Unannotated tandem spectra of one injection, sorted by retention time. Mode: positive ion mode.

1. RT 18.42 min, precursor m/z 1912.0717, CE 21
dominant (50-100%): 189.2926 / 219.9684 / 236.4099 / 327.9845 / 429.3018 / 444.3894 / 936.7989 / 1783.7910 / 1810.5145

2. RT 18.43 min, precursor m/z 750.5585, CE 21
dominant (50-100%): 88.1120 / 750.5582
trace (0-5%): 203.0850

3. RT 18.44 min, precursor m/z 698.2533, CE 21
dominant (50-100%): 221.0848 / 295.1033 / 698.2562
major (20-50%): 74.0965 / 102.1277 / 139.8789 / 176.9548 / 182.9585 / 225.0427 / 239.0954 / 329.7068 / 369.1225 / 681.2275
minor (5-20%): 120.0830

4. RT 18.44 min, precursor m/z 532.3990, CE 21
dominant (50-100%): 142.1226
major (20-50%): 59.9953 / 67.9086 / 72.1055 / 94.1163 / 204.1784 / 251.0873 / 278.8766

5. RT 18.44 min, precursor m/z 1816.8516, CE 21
dominant (50-100%): 579.3734 / 1134.3142 / 1145.7410 / 1267.9109 / 1793.4590

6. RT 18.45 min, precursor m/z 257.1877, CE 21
dominant (50-100%): 257.1874
trace (0-5%): 144.0303 / 195.0128 / 196.0057

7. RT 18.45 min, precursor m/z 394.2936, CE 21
dominant (50-100%): 209.1175
major (20-50%): 71.0855 / 75.0903 / 121.0485 / 140.0481 / 149.0239 / 150.0267 / 151.0287 / 160.0059 / 168.9054 / 169.0386 / 175.2094 / 217.9114

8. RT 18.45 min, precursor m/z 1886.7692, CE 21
dominant (50-100%): 156.9997 / 166.7283 / 226.4248 / 238.4659 / 246.6833 / 341.5689 / 378.4386 / 434.7606 / 785.1485 / 863.5987 / 901.2858 / 1017.3541 / 1660.1891

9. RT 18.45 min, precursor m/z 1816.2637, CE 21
dominant (50-100%): 207.5684 / 304.7932 / 584.8076 / 721.3368 / 1053.2948 / 1810.9363

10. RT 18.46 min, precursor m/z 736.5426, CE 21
dominant (50-100%): 736.5421
minor (5-20%): 551.3273 / 607.3917 / 663.4528
trace (0-5%): 121.8769 / 166.9599 / 290.2554 / 431.1591 / 448.3068 / 495.2662

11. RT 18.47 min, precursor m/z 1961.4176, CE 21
dominant (50-100%): 177.9586 / 180.4305 / 192.5268 / 223.3128 / 243.9411 / 294.5086 / 397.0424 / 446.0078 / 577.2076 / 637.7888 / 919.8224 / 1491.7819

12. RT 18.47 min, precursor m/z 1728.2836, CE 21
dominant (50-100%): 167.3907 / 172.8622 / 183.4612 / 376.4663 / 378.5319 / 439.6693 / 455.0431 / 622.7000 / 625.6243

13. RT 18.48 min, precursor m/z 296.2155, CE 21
dominant (50-100%): 296.2154
major (20-50%): 125.1073 / 207.1855

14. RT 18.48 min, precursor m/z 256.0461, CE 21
dominant (50-100%): 194.0093 / 256.0461
minor (5-20%): 125.1073

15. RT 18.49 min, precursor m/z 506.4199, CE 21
dominant (50-100%): 102.1277 / 113.8731 / 116.1070 / 130.9966 / 229.7972 / 236.8034 / 288.1184
major (20-50%): 53.9284 / 276.0748

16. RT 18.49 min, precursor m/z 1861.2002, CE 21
dominant (50-100%): 178.9171 / 188.2233 / 289.0000 / 479.0746 / 649.4769 / 702.6257 / 855.5021 / 856.9972

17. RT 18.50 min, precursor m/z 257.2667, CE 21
dominant (50-100%): 257.2668
trace (0-5%): 74.0386 / 88.1157 / 152.9696 / 176.9947 / 194.0093 / 195.0128 / 196.0054

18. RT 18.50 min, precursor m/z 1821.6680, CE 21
dominant (50-100%): 172.9369 / 186.9326 / 194.5534 / 262.3631 / 340.3994 / 437.0022 / 1050.1420 / 1302.6025 / 1483.5728 / 1502.9927

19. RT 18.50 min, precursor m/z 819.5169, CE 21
dominant (50-100%): 145.9163 / 218.0402 / 533.0532 / 742.6544

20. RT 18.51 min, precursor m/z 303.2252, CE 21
dominant (50-100%): 102.1277
minor (5-20%): 84.1078 / 88.1121 / 106.9058

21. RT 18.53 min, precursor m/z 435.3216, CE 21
dominant (50-100%): 435.3253
major (20-50%): 51.8985 / 168.1381 / 230.0145 / 307.1176 / 384.3535 / 388.0184
minor (5-20%): 408.8899

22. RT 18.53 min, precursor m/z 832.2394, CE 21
dominant (50-100%): 832.2389
major (20-50%): 355.0695
minor (5-20%): 239.0948 / 281.0514 / 286.1361 / 299.0618 / 356.0719 / 359.0278 / 415.0406 / 555.5788 / 733.9699
trace (0-5%): 149.0453 / 170.1908 / 203.9906 / 221.0849 / 279.7396 / 286.6922 / 331.2430 / 344.9464 / 640.6445

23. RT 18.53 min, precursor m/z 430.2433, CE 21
dominant (50-100%): 158.9641 / 430.2426
minor (5-20%): 60.0808 / 64.9775 / 72.0381 / 227.8331 / 235.7388 / 253.2731 / 384.6628

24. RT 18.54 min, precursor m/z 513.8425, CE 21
dominant (50-100%): 70.1633 / 82.3116 / 96.4097 / 100.1880 / 127.3961 / 159.3299 / 176.0877 / 238.9859

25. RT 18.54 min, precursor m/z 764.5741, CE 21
dominant (50-100%): 102.1276
major (20-50%): 764.5739

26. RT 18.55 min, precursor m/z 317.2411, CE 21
dominant (50-100%): 102.1276
minor (5-20%): 84.8917 / 100.1189 / 122.0169 / 245.9783

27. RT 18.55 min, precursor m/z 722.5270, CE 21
dominant (50-100%): 722.5270
major (20-50%): 551.3278 / 607.3911 / 663.4548
minor (5-20%): 495.2660
trace (0-5%): 112.0831 / 123.9899 / 153.9271 / 230.9708 / 234.8141 / 257.9111 / 304.9292 / 519.3000 / 536.8535

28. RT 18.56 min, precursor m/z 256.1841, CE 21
dominant (50-100%): 256.1841
trace (0-5%): 125.1074 / 194.0094

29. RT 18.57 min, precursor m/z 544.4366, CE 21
dominant (50-100%): 102.1278 / 118.8460 / 124.9311 / 125.0418 / 141.8923 / 227.0827 / 241.8928 / 251.0116 / 325.3920 / 328.6894 / 347.7521 / 446.8615 / 450.8182 / 457.2287 / 535.7625

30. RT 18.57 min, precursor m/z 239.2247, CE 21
dominant (50-100%): 102.1277
minor (5-20%): 52.9742 / 89.0598 / 134.9950

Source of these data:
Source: Homo sapiens; human cytomegalovirus
Mass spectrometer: Thermo Orbitrap Exploris 240
Run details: method: positive mode, reversed phase C18; time: 72 hours post infection; treatment: HCMV infection with vehicle (water); material: cultured primary fibroblast cells; strain: primary human foreskin fibroblasts (HFF); sample source: Primary human fibroblast cells (HFF)
Title: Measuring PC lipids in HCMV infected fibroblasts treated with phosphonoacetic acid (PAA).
